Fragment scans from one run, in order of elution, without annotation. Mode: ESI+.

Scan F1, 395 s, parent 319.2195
97.0990 7, 147.0770 11, 149.0593 20, 163.0715 12, 165.0904 69, 167.1432 10, 171.1090 9, 172.0830 2, 173.1277 13, 188.0856 11, 189.0985 13, 191.1069 100, 203.1445 9, 205.1260 35, 212.0376 11, 217.1175 18, 219.1354 20, 223.0617 10, 232.1003 6, 245.1412 10, 245.1661 7, 259.1758 24, 273.2246 9, 276.1736 12, 277.1821 2, 301.2184 58, 302.2671 3, 319.2183 20

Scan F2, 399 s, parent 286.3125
71.0867 100, 123.0390 59, 149.0607 95, 188.0775 75, 206.1191 84, 217.1162 70, 220.2382 41, 226.2171 84, 267.2639 54, 268.2691 95, 268.7349 40, 268.7708 37

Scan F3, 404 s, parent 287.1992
103.0547 4, 111.0232 3, 149.0571 7, 161.0546 4, 163.0730 8, 165.0878 10, 171.0753 3, 171.1065 4, 171.1247 3, 175.0767 3, 179.1046 8, 183.0865 3, 185.0909 12, 191.1074 100, 199.1199 7, 201.0904 7, 202.0948 4, 203.1049 3, 205.1213 89, 205.1528 5, 205.1870 4, 215.0998 6, 217.1212 81, 231.1334 10, 245.1576 15, 253.8358 3, 269.1751 3, 287.1953 97

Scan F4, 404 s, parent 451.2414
229.9098 18, 307.1660 100, 307.2058 27, 308.1645 29, 356.6722 12, 424.2741 17, 441.7302 18

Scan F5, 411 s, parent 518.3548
191.1079 12, 287.2006 14, 477.3431 100, 479.6340 2

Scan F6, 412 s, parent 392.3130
167.0329 33, 248.1574 21, 256.1310 30, 262.1777 100, 263.7366 6, 264.7545 4, 374.2946 28, 392.3143 82

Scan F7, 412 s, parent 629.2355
315.2227 3, 496.1704 16, 529.2927 20, 553.2287 100, 554.2269 15

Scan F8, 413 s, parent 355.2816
252.7697 4, 258.8617 7, 307.1325 7, 347.6926 6, 355.2777 100

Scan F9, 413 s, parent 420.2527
106.0642 21, 106.0801 3, 197.0929 2, 215.1057 2, 220.9146 2, 243.1349 2, 249.0821 2, 270.0926 1, 280.0827 2, 288.1143 2, 288.1680 3, 290.1493 1, 292.1404 1, 295.1153 11, 295.1656 2, 305.1569 2, 306.1230 2, 306.1546 4, 307.0455 2, 308.1244 3, 322.1465 2, 323.1535 3, 327.1144 2, 332.1675 2, 336.1723 1, 344.1579 2, 402.2366 7, 420.2552 100

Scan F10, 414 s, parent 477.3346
443.2652 23, 477.3379 100

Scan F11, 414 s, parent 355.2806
132.0953 83, 133.1026 100, 312.0295 38, 350.9847 21

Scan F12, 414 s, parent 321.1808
165.0910 17, 236.1370 8, 321.1854 100

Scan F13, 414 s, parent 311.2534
173.0991 13, 275.2826 13, 311.2548 100

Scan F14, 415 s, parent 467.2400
135.1168 3, 156.1003 4, 221.1122 2, 225.1299 4, 236.2191 3, 258.9189 3, 267.1759 4, 288.1071 3, 295.1548 3, 310.3457 4, 323.1655 12, 323.2030 2, 331.1848 14, 403.2917 4, 431.2758 3, 458.4645 3, 467.2393 100

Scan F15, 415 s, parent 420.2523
106.0835 86, 239.1368 52, 295.1207 17, 295.9819 46, 310.0061 24, 318.1479 56, 350.1812 100, 365.3707 11

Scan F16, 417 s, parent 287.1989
107.0910 3, 117.0687 3, 129.0690 3, 137.0599 2, 145.0609 4, 149.0586 10, 163.0726 16, 171.0826 7, 175.0762 5, 179.1088 5, 185.0974 5, 188.0798 2, 189.0859 6, 191.1048 88, 199.1096 2, 199.1405 3, 203.1050 13, 205.1206 82, 206.1269 4, 213.1327 3, 217.1211 82, 225.0638 2, 228.8674 2, 231.1348 12, 241.8833 3, 245.1512 20, 245.1904 2, 287.2023 100

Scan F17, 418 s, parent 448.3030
97.1007 4, 165.0649 5, 173.9548 6, 191.1053 18, 203.1044 4, 205.1163 24, 205.1436 4, 213.1240 3, 216.7526 4, 217.1191 24, 217.1684 8, 218.0658 2, 231.1497 2, 244.1394 5, 245.1499 4, 247.0867 2, 287.2006 100, 375.2127 6, 375.2474 1

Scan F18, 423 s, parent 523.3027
191.1132 14, 309.1808 34, 309.8767 10, 355.1861 100, 373.1908 10, 523.2977 92

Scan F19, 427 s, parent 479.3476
135.0798 100, 349.2172 71, 411.4608 26

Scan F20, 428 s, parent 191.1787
85.9866 10, 93.0825 7, 107.0832 15, 121.1007 37, 123.0256 5, 135.1190 8, 136.1169 7, 148.1759 6, 174.0731 8, 189.1613 9, 191.1772 100

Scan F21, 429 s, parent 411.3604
107.0830 14, 109.1002 15, 133.0978 8, 135.0844 21, 157.0954 13, 163.1451 17, 179.1668 16, 189.1608 29, 203.1764 20, 207.1792 11, 215.1725 12, 233.2100 16, 255.2120 21, 294.1039 6, 328.0854 3, 351.3045 10, 411.3580 100

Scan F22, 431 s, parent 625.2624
179.0710 18, 301.1723 9, 328.3051 11, 331.1859 14, 372.1736 10, 377.1721 15, 390.1972 8, 392.1862 20, 405.2142 7, 407.2176 12, 421.2448 15, 451.2088 23, 464.2118 13, 465.2282 20, 466.2442 14, 475.2017 19, 479.2414 12, 492.2364 14, 493.2365 22, 501.2217 12, 523.2310 20, 526.2548 9, 538.2394 33, 539.2878 22, 547.2560 9, 565.2363 10, 609.2704 17, 625.2645 100

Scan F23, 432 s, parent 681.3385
206.0847 26, 215.0967 24, 353.1663 21, 353.3793 4, 419.1543 13, 593.2915 13, 681.3458 100

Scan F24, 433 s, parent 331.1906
173.0701 15, 179.0817 10, 191.1048 9, 202.1002 11, 208.1045 6, 215.1054 16, 216.1096 9, 225.1269 9, 241.1207 15, 243.1332 21, 255.1295 11, 267.1695 12, 285.1844 100, 303.1978 30, 331.1922 84

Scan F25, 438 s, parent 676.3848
149.0607 28, 161.0546 26, 173.0546 22, 197.0928 27, 211.1066 20, 215.1058 52, 215.1289 26, 225.1212 20, 231.1141 10, 237.1246 28, 239.1370 17, 243.1378 20, 251.1098 26, 257.0448 11, 259.0887 19, 260.0945 12, 267.1730 49, 268.1422 21, 270.9458 10, 273.1821 97, 281.1415 25, 283.1715 72, 285.1870 100, 285.2115 48, 329.1720 97, 331.1856 79, 332.1855 20, 676.3806 47

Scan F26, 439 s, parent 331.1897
163.0716 9, 165.0961 12, 169.0609 11, 191.1023 10, 195.0801 11, 197.0900 5, 200.0763 7, 201.0533 11, 211.1095 9, 215.1104 32, 215.8322 11, 225.1253 21, 243.1364 22, 245.1498 26, 249.1165 7, 267.1762 15, 285.1832 100, 313.1751 11, 331.1864 69

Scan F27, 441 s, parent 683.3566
169.0171 1, 179.0900 1, 200.0849 1, 223.1065 1, 231.0629 1, 231.1415 2, 259.0940 3, 266.1538 2, 273.1889 1, 301.1867 1, 308.1752 2, 309.1920 2, 310.1817 2, 315.8195 1, 351.1544 6, 352.1627 1, 353.1723 8, 354.1868 5, 355.1892 8, 369.1701 15, 606.4191 1, 639.6978 1, 649.2260 1, 676.4017 1, 677.9951 1, 679.8962 1, 683.3557 100

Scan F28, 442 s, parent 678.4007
175.0690 18, 191.1050 39, 192.1123 17, 205.0818 16, 205.1240 53, 206.1194 19, 206.9736 7, 239.1803 20, 265.1591 19, 267.1699 14, 273.1844 28, 283.1687 14, 285.1794 15, 287.2029 51, 301.1842 51, 329.1729 100, 333.2155 13, 349.1065 22, 451.2407 16, 478.2636 12

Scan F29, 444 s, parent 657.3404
154.0802 18, 198.1127 18, 213.0868 15, 229.1327 20, 231.1020 25, 239.1124 11, 241.1208 20, 267.1916 29, 299.1542 12, 341.1694 24, 343.1773 16, 434.7137 5, 507.2396 22, 528.2499 24, 531.9391 7, 539.1435 20, 541.2533 49, 565.3406 24, 565.8796 7, 611.3408 100, 629.3475 39, 639.3150 9

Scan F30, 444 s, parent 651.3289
307.1636 25, 308.1609 16, 351.1695 25, 605.2000 9, 651.3290 100

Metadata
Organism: Rosmarinus officinalis
Mass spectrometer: Maxis II qTOF
Sample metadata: method: Maxis II qTOF; setting: plant zone 3; material: leaf
Dataset: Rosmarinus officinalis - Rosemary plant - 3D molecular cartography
